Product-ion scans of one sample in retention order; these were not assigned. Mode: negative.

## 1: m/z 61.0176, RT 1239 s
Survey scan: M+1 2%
#1 61.0176:100
#2 60.9926:1

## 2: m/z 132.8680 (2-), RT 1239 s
#1 115.0037:100
#2 71.0135:40
#3 132.8680:29
#4 72.9927:10
#5 89.0243:8

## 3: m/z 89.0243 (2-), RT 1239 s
#1 89.0243:100
#2 59.0133:4
#3 60.9925:4
#4 71.0135:2
#5 95.0193:1
#6 87.0087:1
#7 86.0464:1
#8 105.9796:1
#9 64.5727:1
#10 91.6932:1
#11 83.8585:1
#12 79.6895:1
#13 64.6971:1
#14 79.0515:1

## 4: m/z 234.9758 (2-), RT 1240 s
#1 59.0133:100
#2 175.9627:8
#3 131.9727:7
#4 91.6320:5

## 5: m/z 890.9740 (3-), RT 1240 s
#1 290.0883:100
#2 655.2230:20
#3 1931.6497:18
#4 424.1469:17
#5 1932.6600:11
#6 1991.6644:10
#7 715.2432:10
#8 306.1198:8
#9 1200.4196:8
#10 961.3159:7
#11 291.0913:6
#12 1992.6614:5
#13 262.0933:4
#14 1447.5197:4

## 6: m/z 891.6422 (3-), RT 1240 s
#1 290.0883:100
#2 424.1467:20
#3 655.2227:18
#4 291.0917:17
#5 1932.6561:15
#6 306.1196:11
#7 715.2440:9
#8 1992.6611:8
#9 656.2262:7
#10 1933.6567:7
#11 1931.6461:6
#12 1201.4148:5
#13 961.3253:5
#14 262.0932:5

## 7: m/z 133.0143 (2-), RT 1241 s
#1 115.0037:100
#2 133.0144:47
#3 71.0135:40
#4 72.9928:10
#5 89.0243:8

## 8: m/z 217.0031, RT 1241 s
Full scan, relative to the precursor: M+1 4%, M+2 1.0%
#1 59.0133:100
#2 174.9927:42
#3 217.0032:9
#4 96.9697:4
#5 78.9588:2

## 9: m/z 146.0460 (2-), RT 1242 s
#1 102.0561:100
#2 128.0354:59
#3 146.0460:52

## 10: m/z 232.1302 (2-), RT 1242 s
#1 202.1200:100
#2 59.0133:93
#3 158.1301:44
#4 170.1301:32
#5 232.1305:16
#6 184.1093:15
#7 74.0244:13
#8 145.0984:8
#9 187.9886:7
#10 78.9588:3

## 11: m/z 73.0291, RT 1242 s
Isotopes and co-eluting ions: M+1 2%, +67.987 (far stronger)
#1 73.0291:100
#2 72.9928:5

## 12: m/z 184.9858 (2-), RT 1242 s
#1 96.9696:100
#2 78.9588:80
#3 184.9859:8
#4 166.9838:4
#5 141.0922:3
#6 57.9752:2
#7 166.9752:2
#8 140.0540:2

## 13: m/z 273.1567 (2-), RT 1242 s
#1 211.1566:100
#2 127.0514:45
#3 255.1464:45
#4 273.1567:37
#5 144.1144:37
#6 145.0621:15
#7 229.1669:15
#8 237.1359:10
#9 128.0354:7
#10 145.0985:5
#11 170.1302:3

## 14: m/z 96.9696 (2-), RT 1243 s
#1 78.9588:100
#2 96.9696:24

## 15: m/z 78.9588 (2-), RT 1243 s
#1 78.9588:100
#2 91.6330:1

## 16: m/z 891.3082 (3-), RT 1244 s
#1 290.0884:100
#2 655.2225:18
#3 424.1465:15
#4 1932.6542:13
#5 1931.6499:13
#6 291.0917:10
#7 715.2443:10
#8 306.1197:9
#9 1200.4191:8
#10 961.3221:7
#11 1992.6698:7
#12 1933.6606:6
#13 1991.6636:6
#14 656.2259:5

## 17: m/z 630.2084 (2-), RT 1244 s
#1 290.0883:100
#2 655.2222:84
#3 101.0244:55
#4 87.0086:54
#5 119.0351:43
#6 89.0243:34
#7 125.0245:32
#8 715.2446:26
#9 113.0245:23
#10 179.0564:15
#11 835.2864:14
#12 306.1197:12
#13 656.2255:12
#14 142.0511:11

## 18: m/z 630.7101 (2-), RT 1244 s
#1 290.0883:100
#2 655.2223:74
#3 101.0244:54
#4 87.0086:54
#5 119.0351:42
#6 125.0245:33
#7 656.2258:30
#8 89.0243:26
#9 113.0245:25
#10 715.2439:21
#11 291.0921:15
#12 179.0562:14
#13 835.2881:13
#14 716.2485:12

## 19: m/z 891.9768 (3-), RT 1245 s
#1 290.0883:100
#2 291.0918:20
#3 424.1463:16
#4 1933.6534:15
#5 655.2215:14
#6 306.1197:10
#7 1932.6547:10
#8 1993.6774:9
#9 656.2248:8
#10 715.2444:7
#11 1934.6556:7
#12 961.3210:6
#13 425.1497:5
#14 262.0935:5

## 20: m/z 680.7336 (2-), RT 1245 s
#1 655.2224:100
#2 290.0883:87
#3 101.0244:49
#4 119.0351:39
#5 125.0246:31
#6 835.2871:30
#7 715.2446:29
#8 113.0245:18
#9 817.2723:18
#10 179.0563:18
#11 656.2272:13
#12 161.0458:11
#13 470.1519:9
#14 170.0459:8

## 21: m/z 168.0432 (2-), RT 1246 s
#1 78.9588:100
#2 168.0433:5

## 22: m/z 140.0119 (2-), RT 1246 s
#1 78.9588:100
#2 140.0120:8

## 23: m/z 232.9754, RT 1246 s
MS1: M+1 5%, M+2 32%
#1 59.0133:100
#2 188.9858:7

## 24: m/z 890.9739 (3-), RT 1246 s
#1 290.0884:100
#2 655.2226:20
#3 1931.6519:17
#4 424.1469:17
#5 1932.6552:11
#6 1200.4177:10
#7 306.1197:10
#8 715.2453:9
#9 1991.6605:8
#10 1973.6520:7
#11 961.3226:7
#12 1992.6686:6
#13 291.0920:6
#14 1871.6304:4

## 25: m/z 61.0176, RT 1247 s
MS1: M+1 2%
#1 61.0176:100
#2 60.9926:1

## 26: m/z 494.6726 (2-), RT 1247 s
#1 145.0620:100
#2 221.0667:33
#3 101.0244:21
#4 325.1160:16
#5 119.0351:14
#6 127.0515:13
#7 179.0563:11
#8 161.0457:11
#9 89.0243:11
#10 153.0671:8
#11 71.0134:7
#12 262.0936:7
#13 96.0091:6
#14 113.0247:5

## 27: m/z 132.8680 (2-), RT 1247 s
#1 115.0038:100
#2 71.0135:43
#3 132.8680:25
#4 72.9928:10
#5 89.0243:7

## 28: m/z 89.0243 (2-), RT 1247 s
#1 89.0243:100
#2 59.0133:8
#3 71.0134:5
#4 60.9926:2
#5 73.8787:1
#6 68.2574:1
#7 61.0024:1

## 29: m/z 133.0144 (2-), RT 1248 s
#1 115.0038:100
#2 133.0144:50
#3 71.0135:44
#4 72.9928:10
#5 89.0243:8

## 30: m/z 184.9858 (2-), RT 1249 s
#1 96.9696:100
#2 78.9588:72
#3 184.9858:9
#4 166.9839:4
#5 141.0924:4
#6 140.0541:3
#7 57.9751:2

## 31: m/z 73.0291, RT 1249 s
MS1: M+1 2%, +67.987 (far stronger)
#1 73.0292:100
#2 68.9096:1
#3 58.9659:1

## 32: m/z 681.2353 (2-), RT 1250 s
#1 290.0885:100
#2 655.2227:97
#3 101.0244:50
#4 119.0350:41
#5 656.2275:36
#6 715.2458:32
#7 113.0245:29
#8 125.0246:25
#9 835.2881:24
#10 179.0566:21
#11 291.0914:16
#12 817.2743:14
#13 716.2488:13
#14 100.0405:13

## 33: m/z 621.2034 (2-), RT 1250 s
#1 290.0883:100
#2 655.2222:93
#3 119.0351:72
#4 87.0086:71
#5 101.0245:62
#6 125.0245:35
#7 89.0244:33
#8 715.2463:27
#9 113.0246:20
#10 656.2261:16
#11 142.0511:15
#12 306.1198:15
#13 179.0563:15
#14 835.2866:14

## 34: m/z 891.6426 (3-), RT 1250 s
#1 290.0884:100
#2 424.1468:18
#3 655.2213:17
#4 1932.6680:17
#5 291.0914:12
#6 306.1198:11
#7 656.2278:9
#8 1933.6483:5
#9 383.1211:5
#10 1993.6649:5
#11 1931.6289:4
#12 2194.1270:4
#13 1200.4203:4
#14 1199.0236:4

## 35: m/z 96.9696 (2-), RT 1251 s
#1 78.9588:100
#2 96.9696:23

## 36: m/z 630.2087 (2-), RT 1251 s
#1 290.0883:100
#2 655.2223:68
#3 87.0086:54
#4 101.0244:45
#5 119.0350:36
#6 125.0245:27
#7 715.2452:26
#8 89.0243:24
#9 113.0245:20
#10 835.2874:18
#11 221.0672:14
#12 100.0405:12
#13 817.2760:12
#14 572.1844:11

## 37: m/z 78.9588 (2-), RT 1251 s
#1 78.9588:100

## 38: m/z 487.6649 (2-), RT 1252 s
#1 113.0357:100
#2 153.0672:50
#3 221.0668:46
#4 131.0463:43
#5 179.0564:32
#6 101.0244:32
#7 119.0351:29
#8 89.0243:24
#9 311.0999:21
#10 197.0570:20
#11 179.0465:16
#12 71.0135:16
#13 214.0837:15
#14 96.0091:14

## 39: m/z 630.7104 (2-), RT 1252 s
#1 290.0884:100
#2 655.2224:69
#3 87.0086:59
#4 101.0244:45
#5 656.2255:34
#6 119.0351:33
#7 125.0244:29
#8 715.2426:28
#9 291.0920:26
#10 89.0244:22
#11 113.0246:16
#12 100.0405:16
#13 716.2478:14
#14 306.1200:14

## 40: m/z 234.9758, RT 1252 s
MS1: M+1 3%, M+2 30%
#1 59.0133:100
#2 131.9728:6
#3 175.9628:6
#4 78.9589:2

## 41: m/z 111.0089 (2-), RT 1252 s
#1 111.0088:100
#2 67.0185:47
#3 78.9587:2
#4 83.0501:2
#5 119.5188:1
#6 78.3230:1
#7 120.8031:1
#8 85.0293:1
#9 55.9794:1
#10 73.6794:1
#11 89.1274:1
#12 82.5252:1
#13 66.4972:1
#14 52.5723:1

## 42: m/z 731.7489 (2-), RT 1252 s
#1 290.0883:100
#2 655.2224:84
#3 101.0244:52
#4 715.2452:32
#5 119.0350:30
#6 113.0245:24
#7 125.0245:22
#8 262.0931:20
#9 202.0722:15
#10 656.2256:12
#11 142.0512:10
#12 179.0560:10
#13 306.1203:8
#14 154.0511:7

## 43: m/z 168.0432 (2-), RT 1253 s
#1 78.9588:100
#2 168.0433:5

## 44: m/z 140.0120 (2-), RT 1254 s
#1 78.9588:100
#2 140.0119:8

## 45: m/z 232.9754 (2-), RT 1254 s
#1 59.0133:100
#2 188.9859:7

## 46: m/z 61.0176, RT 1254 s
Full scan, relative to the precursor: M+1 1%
#1 61.0176:100
#2 60.9927:1

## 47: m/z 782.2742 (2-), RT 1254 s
#1 655.2223:100
#2 290.0883:69
#3 835.2872:45
#4 715.2444:28
#5 817.2778:23
#6 656.2263:15
#7 125.0245:15
#8 262.0934:15
#9 179.0563:13
#10 119.0350:12
#11 202.0722:11
#12 1344.4569:10
#13 113.0246:8
#14 836.2949:7

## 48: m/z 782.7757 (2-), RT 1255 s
#1 655.2225:100
#2 290.0884:77
#3 835.2870:36
#4 656.2263:36
#5 715.2446:27
#6 817.2762:22
#7 836.2927:21
#8 202.0725:16
#9 179.0562:15
#10 125.0245:15
#11 262.0934:15
#12 119.0350:14
#13 113.0246:12
#14 716.2500:10

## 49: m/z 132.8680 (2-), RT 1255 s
#1 115.0037:100
#2 71.0135:39
#3 132.8680:27
#4 72.9928:9
#5 89.0243:8

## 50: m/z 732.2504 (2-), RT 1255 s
#1 290.0884:100
#2 655.2222:73
#3 101.0244:60
#4 262.0933:43
#5 656.2254:39
#6 119.0350:38
#7 715.2438:25
#8 125.0246:24
#9 202.0724:21
#10 113.0245:21
#11 291.0916:17
#12 835.2860:16
#13 179.0562:14
#14 142.0509:13

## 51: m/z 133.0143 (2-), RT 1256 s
#1 115.0037:100
#2 133.0144:51
#3 71.0135:41
#4 72.9927:10
#5 89.0243:8

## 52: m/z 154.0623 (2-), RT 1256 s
#1 154.0624:100
#2 137.0358:30
#3 93.0458:27
#4 110.0724:12
#5 78.9588:8
#6 136.0518:7
#7 72.0087:6
#8 81.0455:5
#9 108.0568:4
#10 80.0377:3
#11 109.0407:3
#12 67.0297:2
#13 112.0403:1
#14 118.0411:1

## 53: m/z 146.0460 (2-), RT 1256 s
#1 102.0561:100
#2 146.0460:54
#3 128.0354:52

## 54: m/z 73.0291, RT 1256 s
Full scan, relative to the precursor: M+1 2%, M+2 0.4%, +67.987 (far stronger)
#1 73.0291:100
#2 55.2298:1
#3 68.7725:1

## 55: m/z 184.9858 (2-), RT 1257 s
#1 96.9696:100
#2 78.9588:78
#3 184.9857:11
#4 140.0542:5
#5 141.0922:5
#6 166.9839:4
#7 57.9752:4
#8 166.9754:3

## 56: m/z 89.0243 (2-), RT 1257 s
#1 89.0243:100
#2 71.0134:3
#3 59.0133:2
#4 87.0086:1
#5 60.9926:1
#6 103.6272:1
#7 60.0820:1
#8 53.2931:1

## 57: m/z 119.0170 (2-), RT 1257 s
#1 119.0171:100
#2 76.9697:35
#3 94.9806:12
#4 101.0065:4
#5 60.9746:3
#6 59.0133:2
#7 137.0277:2
#8 117.0015:2
#9 73.0291:1

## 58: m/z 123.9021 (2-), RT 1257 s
#1 123.9022:100
#2 124.0075:3
#3 124.0405:1

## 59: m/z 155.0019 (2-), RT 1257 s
#1 96.9696:100
#2 78.9587:79
#3 138.0391:39
#4 94.0492:38
#5 172.9579:30
#6 93.0457:15
#7 111.0089:13
#8 59.0132:11
#9 111.0756:11
#10 137.0556:11
#11 73.0292:9
#12 109.0598:9
#13 137.0354:8
#14 128.8046:8

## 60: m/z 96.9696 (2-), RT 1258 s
#1 78.9588:100
#2 96.9696:23

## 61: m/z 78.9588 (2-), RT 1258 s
#1 78.9588:100

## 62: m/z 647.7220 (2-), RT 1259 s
#1 179.0465:100
#2 127.0514:100
#3 545.1720:72
#4 383.1199:59
#5 325.1158:50
#6 101.0245:47
#7 307.1050:39
#8 179.0563:30
#9 221.0668:24
#10 153.0672:22
#11 119.0351:21
#12 96.0091:15
#13 113.0245:13
#14 125.0245:12

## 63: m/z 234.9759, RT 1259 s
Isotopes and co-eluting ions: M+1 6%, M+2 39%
#1 59.0133:100
#2 131.9728:9
#3 175.9628:8
#4 87.9827:2

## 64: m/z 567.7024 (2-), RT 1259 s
#1 145.0620:100
#2 221.0666:34
#3 127.0513:18
#4 179.0564:16
#5 325.1150:13
#6 91.6337:12
#7 101.0245:12
#8 119.0351:10
#9 89.0243:9
#10 343.1262:8
#11 101.0720:6
#12 113.0245:6
#13 161.0458:4
#14 196.0728:3

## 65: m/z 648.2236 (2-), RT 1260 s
#1 179.0465:100
#2 127.0514:100
#3 545.1725:59
#4 383.1200:53
#5 325.1156:50
#6 101.0245:40
#7 307.1052:36
#8 179.0562:30
#9 221.0670:27
#10 119.0351:21
#11 96.0092:21
#12 153.0671:21
#13 546.1758:16
#14 161.0460:16

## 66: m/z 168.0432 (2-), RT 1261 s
#1 78.9588:100
#2 168.0433:5

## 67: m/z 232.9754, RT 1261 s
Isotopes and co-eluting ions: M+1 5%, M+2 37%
#1 59.0133:100
#2 188.9857:7

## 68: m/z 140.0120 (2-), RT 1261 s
#1 78.9588:100
#2 140.0120:9
#3 59.0133:2

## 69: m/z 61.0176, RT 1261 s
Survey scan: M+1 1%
#1 61.0176:100
#2 60.9926:1

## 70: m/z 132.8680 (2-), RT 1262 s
#1 115.0038:100
#2 71.0135:41
#3 132.8680:26
#4 72.9928:10
#5 89.0243:7

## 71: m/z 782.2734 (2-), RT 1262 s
#1 655.2220:100
#2 290.0883:75
#3 835.2875:53
#4 817.2752:28
#5 715.2454:21
#6 656.2271:20
#7 179.0560:17
#8 202.0728:16
#9 125.0242:14
#10 113.0242:12
#11 836.2906:11
#12 119.0348:10
#13 1344.4611:9
#14 262.0934:8

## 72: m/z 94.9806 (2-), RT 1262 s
#1 76.9697:100
#2 94.9806:48

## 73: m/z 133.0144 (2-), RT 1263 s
#1 115.0037:100
#2 133.0144:49
#3 71.0135:39
#4 72.9928:10
#5 89.0243:7

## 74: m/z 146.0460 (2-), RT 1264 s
#1 102.0561:100
#2 128.0354:51
#3 146.0460:50

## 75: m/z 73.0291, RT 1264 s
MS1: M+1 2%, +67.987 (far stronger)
#1 73.0291:100
#2 72.9927:4

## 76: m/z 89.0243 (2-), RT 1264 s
#1 89.0243:100
#2 59.0133:6
#3 71.0133:2
#4 60.9925:1
#5 77.5244:1
#6 61.6024:1
#7 75.1335:1
#8 58.2041:1
#9 92.4272:1
#10 81.5950:1
#11 74.1674:1
#12 50.7582:1
#13 51.2364:1

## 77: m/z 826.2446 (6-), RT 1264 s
#1 944.4261:100
#2 402.2148:92
#3 945.4321:50
#4 339.1673:40
#5 644.3430:36
#6 512.2471:32
#7 384.2050:29
#8 383.2054:22
#9 569.2696:21
#10 403.2185:20
#11 471.7059:18
#12 455.2262:11
#13 479.1967:9
#14 352.1629:9

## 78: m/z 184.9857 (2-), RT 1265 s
#1 96.9696:100
#2 78.9588:79
#3 184.9858:10
#4 57.9751:6
#5 166.9839:6
#6 141.0921:6
#7 140.0541:5

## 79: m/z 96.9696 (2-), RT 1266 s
#1 78.9588:100
#2 96.9696:23

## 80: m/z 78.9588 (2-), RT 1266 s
#1 78.9588:100

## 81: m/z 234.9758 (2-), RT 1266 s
#1 59.0133:100
#2 131.9727:6
#3 175.9625:5

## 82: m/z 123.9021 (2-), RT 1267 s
#1 123.9021:100
#2 79.9570:1
#3 75.9978:1

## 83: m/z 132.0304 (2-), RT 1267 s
#1 88.0402:100
#2 132.0303:61
#3 115.0037:41
#4 71.0134:12
#5 114.0197:8

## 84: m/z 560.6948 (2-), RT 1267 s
#1 113.0358:100
#2 221.0670:75
#3 101.0245:52
#4 179.0561:51
#5 153.0670:47
#6 131.0464:45
#7 179.0470:41
#8 89.0243:37
#9 119.0350:30
#10 295.1414:28
#11 197.0570:23
#12 311.0999:23
#13 96.0090:21
#14 161.0457:21

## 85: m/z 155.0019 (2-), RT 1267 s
#1 96.9697:100
#2 78.9588:78
#3 138.0391:70
#4 94.0491:50
#5 172.9582:18
#6 111.0088:16
#7 137.0552:16
#8 137.0607:16
#9 136.9179:13
#10 93.0456:13
#11 104.9419:13
#12 63.9064:13
#13 120.3847:12
#14 111.0761:11

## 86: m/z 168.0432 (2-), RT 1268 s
#1 78.9588:100
#2 168.0433:5

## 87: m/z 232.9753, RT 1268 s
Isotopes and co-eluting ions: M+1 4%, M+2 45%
#1 59.0133:100
#2 188.9858:7

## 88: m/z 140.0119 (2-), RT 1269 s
#1 78.9588:100
#2 140.0119:10
#3 59.0133:2

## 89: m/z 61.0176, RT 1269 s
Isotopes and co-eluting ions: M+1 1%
#1 61.0176:100
#2 60.9926:1

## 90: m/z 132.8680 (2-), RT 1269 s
#1 115.0037:100
#2 71.0135:43
#3 132.8680:30
#4 72.9927:10
#5 89.0243:8

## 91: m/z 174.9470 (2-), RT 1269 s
#1 78.9588:100
#2 174.9471:8
#3 156.9445:5
#4 59.0133:3

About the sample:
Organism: Mus musculus
MS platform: Thermo Exactive Plus Orbitrap
Sample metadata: treatment: medium control (no LPS, complete medium); time: 9 h; material: bone marrow-derived macrophages; method: HILIC, negative mode; genotype: wild type; chromatography: HILIC; XBridge BEH Amide (150 x 2.1mm, 2.5um)
Title: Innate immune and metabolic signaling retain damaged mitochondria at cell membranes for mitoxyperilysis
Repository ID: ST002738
